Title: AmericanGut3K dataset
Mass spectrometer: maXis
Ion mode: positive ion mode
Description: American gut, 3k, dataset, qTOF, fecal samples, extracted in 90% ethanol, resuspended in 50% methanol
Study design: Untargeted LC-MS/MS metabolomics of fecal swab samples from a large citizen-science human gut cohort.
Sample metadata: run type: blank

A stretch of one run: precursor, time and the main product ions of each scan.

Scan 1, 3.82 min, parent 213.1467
Product m/z	84.9606	89.0583	125.9899	143.9954	172.0284	177.9384	190.9651	194.0114	195.0475	213.1462
height	89	76	130	95	89	108	146	95	108	999

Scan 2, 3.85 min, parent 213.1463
Product m/z	119.0560	132.9518	143.9998	147.9902	153.9355	155.1098	167.1406	195.1255	196.1215	213.1460
height	56	69	54	67	48	50	69	121	67	999

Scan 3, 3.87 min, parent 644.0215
Product m/z	133.9751	159.0921	260.9433	363.0920	528.5927	546.9885	548.9451	611.4853	622.0535	644.0121
height	147	106	112	112	130	126	106	123	126	999

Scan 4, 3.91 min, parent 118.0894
Product m/z	91.0573	118.0863
height	58	999

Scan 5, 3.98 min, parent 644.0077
Product m/z	86.1040	134.9736	151.0094	157.0262	256.0211	295.3463	602.0177	641.0195	641.2368	644.0127
height	49	53	50	49	46	67	65	104	59	999

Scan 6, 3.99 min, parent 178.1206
Product m/z	91.0517	119.0525	120.0530	131.0001	136.9318	145.0594	166.0668	172.9530	178.1216
height	78	185	107	52	55	65	143	81	999

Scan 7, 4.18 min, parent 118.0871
Product m/z	102.0879	118.0860
height	48	999

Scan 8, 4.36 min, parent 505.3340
Product m/z	119.0966	141.0265	152.8886	285.1131	329.8499	378.9266	431.0017	474.0592	487.3999	505.3343
height	23	25	32	26	28	40	33	24	24	999

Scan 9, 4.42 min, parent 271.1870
Product m/z	89.0607	91.0573	109.1016	177.0049	204.8861	207.9269	230.9278	247.0886	271.1887
height	48	59	52	55	37	52	63	50	999

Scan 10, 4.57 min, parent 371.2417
Product m/z	159.0384	189.9361	227.0281	320.0023	327.0038	329.8869	331.9488	339.0014	356.9104	371.2432
height	67	65	86	135	70	91	74	197	65	999

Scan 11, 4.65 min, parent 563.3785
Product m/z	86.0960	299.0283	302.8515	350.9243	472.9099	500.1598	514.8000	530.4757	560.4079	563.3722
height	93	75	81	90	72	75	90	81	87	999

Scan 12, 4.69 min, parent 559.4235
Product m/z	117.0916	175.1335	214.9565	283.0536	299.9957	349.2573	408.6759	460.0810	541.3951	542.4159
height	999	489	300	350	310	330	330	330	489	400

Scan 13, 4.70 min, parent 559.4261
Product m/z	117.0887	175.1323	233.1764	291.2255	367.2661	441.0442	508.4547	512.0545	541.3998	559.4205
height	915	666	607	428	452	428	392	392	999	559

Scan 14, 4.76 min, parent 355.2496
Product m/z	101.0058	117.0710	123.0802	167.0499	209.1219	229.1224	297.8717	301.7357	320.9056
height	943	888	638	471	721	638	610	999	638

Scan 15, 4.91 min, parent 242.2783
Product m/z	85.1017	127.8837	166.0954	168.9994	182.9103	197.0128	202.9955	231.9033
height	999	350	516	516	500	333	400	516

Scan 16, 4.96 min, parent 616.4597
Product m/z	232.9231	243.9381	245.9373	246.9226	269.9361	287.9451	455.9929	475.9968	540.0089	616.4683
height	543	812	999	467	689	800	666	707	625	818

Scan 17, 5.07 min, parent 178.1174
Product m/z	119.0478	148.9751	150.0250	167.0210	172.9762	178.1213
height	132	63	126	87	93	999

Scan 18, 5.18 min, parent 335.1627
Product m/z	89.0572	123.1233	183.1469	199.0365	286.0308	316.1430	318.0295	324.1323	325.6687	335.1606
height	58	54	66	52	58	50	66	95	56	999

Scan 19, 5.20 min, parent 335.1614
Product m/z	155.9818	183.1769	191.1425	274.0058	302.1158	313.0953	316.1814	333.0049	333.1358	335.1588
height	70	68	70	102	90	90	77	85	111	999

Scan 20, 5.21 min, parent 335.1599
Product m/z	85.0665	113.0623	157.1114	169.1226	227.1993	254.1466	265.8966	301.1729	309.1549	335.1625
height	77	97	72	80	152	63	72	63	72	999

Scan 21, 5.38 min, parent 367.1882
Product m/z	172.1378	175.0816	195.1233	297.1409	307.1332	333.9755	349.2503	365.1611	365.2054	367.1884
height	80	98	101	80	111	101	105	157	98	999

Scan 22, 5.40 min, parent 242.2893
Product m/z	84.9574	85.0999	171.0789	185.1017	220.8825
height	250	999	289	486	447

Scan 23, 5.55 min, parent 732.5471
Product m/z	175.1353	177.1403	187.0255	291.2129	356.0143	367.2557	715.5137	716.5447	730.6097	732.5565
height	264	171	125	148	134	116	199	120	139	999

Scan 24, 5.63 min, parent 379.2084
Product m/z	112.9983	133.0873	134.0863	157.0890	167.0701	261.1225	281.1389	286.9035	315.0035	339.1557
height	631	631	894	815	841	683	999	894	736	815

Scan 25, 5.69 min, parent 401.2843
Product m/z	115.9631	129.0656	151.9868	192.9325	231.9174	239.1098	327.2600	367.9918	391.0151	401.2876
height	50	57	110	66	55	50	55	61	64	999

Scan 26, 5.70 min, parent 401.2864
Product m/z	133.9734	149.1357	317.2264	341.1261	366.9966	373.9600	377.9875	380.1506	399.2635	401.2822
height	211	225	135	104	131	111	107	145	235	999

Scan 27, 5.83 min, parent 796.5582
Product m/z	320.9866	386.9658	442.2294	529.0399	555.2912	727.4096	792.4899	793.9539	794.1201	796.5563
height	82	65	62	60	67	62	70	62	65	999

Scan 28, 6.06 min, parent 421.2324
Product m/z	146.9809	207.0714	222.8809	235.1655	255.2408	321.1410	322.1458	331.2341	419.2860	421.2349
height	92	108	72	59	145	263	76	118	95	999

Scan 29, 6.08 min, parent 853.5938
Product m/z	113.0019	286.8819	375.1986	461.5543	545.2823	582.9847	644.0280	752.0112	809.8741	853.5906
height	83	86	91	76	83	86	81	88	73	999

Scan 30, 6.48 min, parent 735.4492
Product m/z	86.0811	87.0449	161.0617	190.1179	430.7765	557.3351	632.4208	689.4440	731.5344	735.4477
height	56	47	61	45	43	60	45	56	52	999
